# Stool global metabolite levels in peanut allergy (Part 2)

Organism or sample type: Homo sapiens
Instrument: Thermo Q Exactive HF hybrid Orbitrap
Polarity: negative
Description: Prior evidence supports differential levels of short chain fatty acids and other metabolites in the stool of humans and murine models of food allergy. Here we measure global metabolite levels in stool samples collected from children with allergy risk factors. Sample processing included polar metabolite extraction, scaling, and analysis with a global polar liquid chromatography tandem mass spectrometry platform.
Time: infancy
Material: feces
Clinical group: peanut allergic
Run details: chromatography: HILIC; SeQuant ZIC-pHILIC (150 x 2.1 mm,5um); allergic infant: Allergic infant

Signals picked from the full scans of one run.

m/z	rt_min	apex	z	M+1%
337.122	2.87	3.0e5	2	28
288.624	2.87	1.9e5	-	-
295.138	2.87	1.6e5	-	-
397.205	2.87	1.6e5	1	25
367.158	2.87	1.5e5	1	20
308.120	2.87	1.4e5	-	-
301.130	2.87	1.2e5	-	-
303.099	2.87	1.2e5	2	31
267.233	2.87	1.0e5	-	-
535.310	2.87	9.9e4	1	37
303.233	2.87	9.5e4	1	31
509.258	2.87	9.5e4	1	31
273.080	2.87	8.4e4	-	-
309.146	2.87	8.1e4	2	57
289.632	2.87	8.1e4	-	-
277.217	2.87	8.1e4	-	-
553.321	2.87	7.6e4	-	-
497.258	2.87	6.1e4	-	-
339.018	2.87	5.7e4	-	-
244.908	2.87	5.6e4	-	-
310.979	2.87	5.5e4	-	-
309.136	2.87	5.5e4	-	-
278.606	2.87	5.5e4	-	-
307.112	2.87	4.7e4	-	-
555.336	2.87	4.3e4	-	-
525.253	2.89	1.9e5	-	-
511.274	2.89	1.6e5	1	28
285.244	2.89	1.5e5	-	-
317.067	2.89	1.4e5	-	-
253.217	2.89	1.3e5	1	20
281.122	2.89	1.1e5	-	-
269.249	2.89	5.9e4	-	-
609.273	2.89	5.2e4	-	-
483.243	2.89	4.8e4	-	-
93.018	2.89	4.2e4	-	-
371.169	2.89	4.1e4	-	-
227.201	2.91	2.6e5	1	14
355.669	2.91	1.4e5	-	-
527.269	2.91	1.2e5	1	37
87.044	2.91	7.7e4	-	-
287.096	2.91	6.1e4	-	-
500.314	2.91	4.6e4	-	-
371.190	2.91	4.2e4	-	-
328.162	2.94	2.9e5	-	-
411.184	2.94	2.3e5	1	28
247.136	2.94	2.2e5	2	28
385.205	2.94	1.5e5	-	-
383.190	2.94	9.2e4	-	-
374.245	2.94	7.5e4	-	-
322.117	2.94	5.6e4	-	-
101.023	2.94	5.5e4	-	-
114.935	2.94	5.4e4	-	-
225.186	2.94	5.4e4	-	-
349.166	2.94	5.3e4	-	-
298.125	2.94	5.1e4	-	-
441.195	2.94	5.1e4	-	-
298.275	2.94	5.0e4	-	-
284.633	2.94	4.6e4	-	-
268.141	2.94	4.5e4	-	-
318.132	2.94	4.5e4	-	-
286.622	2.94	4.5e4	-	-
293.176	2.97	2.7e5	1	18
311.223	2.97	2.4e5	1	15
239.120	2.97	1.7e5	2	34
240.128	2.97	1.6e5	2	25
269.212	2.97	1.6e5	-	-
303.109	2.97	1.5e5	2	37
214.112	2.97	1.2e5	-	-
293.212	2.97	1.2e5	-	-
213.186	2.97	1.2e5	-	-
429.297	2.97	9.7e4	-	-
625.269	2.97	8.8e4	1	43
571.295	2.97	8.3e4	-	-
415.281	2.97	8.1e4	-	-
291.125	2.97	7.6e4	2	46
415.216	2.97	6.9e4	-	-
521.312	2.97	6.4e4	-	-
269.078	2.97	6.1e4	-	-
220.094	2.97	5.9e4	-	-
257.212	2.97	5.5e4	-	-
315.109	2.97	5.2e4	-	-
526.257	2.97	4.8e4	-	-
243.197	2.97	4.7e4	-	-
569.315	2.97	4.6e4	-	-
352.109	2.97	4.5e4	-	-
197.154	2.97	4.4e4	-	-
348.178	2.97	4.3e4	-	-
92.021	2.97	4.1e4	-	-
239.075	2.99	2.9e5	2	18
300.262	2.99	2.1e5	-	-
383.153	2.99	1.5e5	-	-
265.108	2.99	1.1e5	-	-
507.333	2.99	1.1e5	-	-
513.253	2.99	1.0e5	-	-
297.118	2.99	9.3e4	-	-
246.128	2.99	9.2e4	-	-
309.127	2.99	8.3e4	-	-
309.207	2.99	7.8e4	-	-
247.117	2.99	7.6e4	-	-
399.184	2.99	7.5e4	-	-
316.117	2.99	7.3e4	2	46
233.085	2.99	6.4e4	-	-
493.354	2.99	6.2e4	-	-
241.181	2.99	6.0e4	-	-
232.614	2.99	6.0e4	-	-
305.176	2.99	6.0e4	-	-
537.307	2.99	5.8e4	-	-
575.432	2.99	5.7e4	-	-
369.174	2.99	5.7e4	-	-
499.237	2.99	5.7e4	-	-
261.133	2.99	5.7e4	-	-
352.086	2.99	5.5e4	-	-
571.331	2.99	5.3e4	-	-
201.104	2.99	5.1e4	-	-
309.171	2.99	4.4e4	-	-
224.096	3.01	2.3e5	2	28
254.623	3.01	1.9e5	-	-
185.154	3.01	1.3e5	-	-
228.118	3.01	9.5e4	-	-
264.120	3.01	6.0e4	-	-
515.232	3.01	5.6e4	-	-
80.011	3.01	4.8e4	-	-
229.181	3.01	4.1e4	-	-
239.085	3.04	1.9e5	2	24
226.050	3.04	1.7e5	2	26
311.186	3.04	1.4e5	-	-
96.969	3.04	1.2e5	-	-
328.664	3.04	1.0e5	-	-
197.118	3.04	8.2e4	-	-
286.091	3.04	8.0e4	-	-
338.130	3.04	6.6e4	-	-
188.096	3.04	5.0e4	-	-
292.152	3.04	4.9e4	-	-
207.104	3.04	4.6e4	-	-
135.045	3.04	4.6e4	-	-
285.207	3.04	4.4e4	-	-
284.136	3.04	4.1e4	-	-
254.125	3.06	2.9e5	2	23
455.248	3.06	1.0e5	1	36
523.327	3.06	8.1e4	1	41
305.034	3.06	8.1e4	-	-
333.062	3.06	6.5e4	-	-
641.264	3.06	5.6e4	-	-
330.114	3.06	5.4e4	-	-
253.117	3.06	5.2e4	-	-
523.238	3.06	5.2e4	-	-
317.125	3.06	4.5e4	-	-
253.144	3.06	4.5e4	-	-
276.157	3.09	2.1e5	2	27
345.621	3.09	1.7e5	-	-
232.112	3.09	1.5e5	-	-
230.997	3.09	1.4e5	-	-
256.141	3.09	1.3e5	2	30
284.154	3.09	1.0e5	2	35
285.646	3.09	9.6e4	-	-
451.216	3.09	9.2e4	-	-
559.292	3.09	8.5e4	-	-
345.211	3.09	8.4e4	-	-
169.123	3.09	8.1e4	-	-
262.113	3.09	7.2e4	-	-
543.263	3.09	6.8e4	-	-
509.348	3.09	6.7e4	-	-
613.305	3.09	6.3e4	-	-
765.276	3.09	5.2e4	-	-
274.146	3.09	5.0e4	-	-
375.291	3.09	4.7e4	-	-
313.641	3.09	4.6e4	-	-
346.117	3.09	4.1e4	-	-
523.365	3.09	4.1e4	-	-
401.200	3.12	2.4e5	1	20
298.145	3.12	2.1e5	-	-
232.077	3.12	1.7e5	-	-
335.187	3.12	1.7e5	1	29
231.070	3.12	1.2e5	-	-
545.279	3.12	1.0e5	-	-
307.119	3.12	8.4e4	-	-
193.087	3.12	7.4e4	-	-
515.268	3.12	7.4e4	-	-
284.144	3.12	6.3e4	-	-
309.128	3.12	5.5e4	-	-
247.575	3.12	5.2e4	-	-
247.163	3.12	5.0e4	-	-
539.323	3.12	5.0e4	-	-
224.056	3.12	4.9e4	-	-
215.165	3.12	4.8e4	-	-
206.078	3.14	8.7e4	-	-
240.160	3.14	7.4e4	-	-
241.615	3.14	7.0e4	-	-
101.060	3.14	6.7e4	-	-
367.041	3.14	4.9e4	-	-
385.168	3.17	2.2e5	-	-
331.249	3.17	1.6e5	-	-
304.116	3.17	1.4e5	-	-
587.288	3.17	8.6e4	1	60
208.112	3.17	6.9e4	-	-
214.102	3.17	5.8e4	-	-
219.104	3.17	5.5e4	-	-
356.255	3.17	5.0e4	-	-
275.131	3.17	4.5e4	-	-
551.305	3.20	2.8e5	1	35
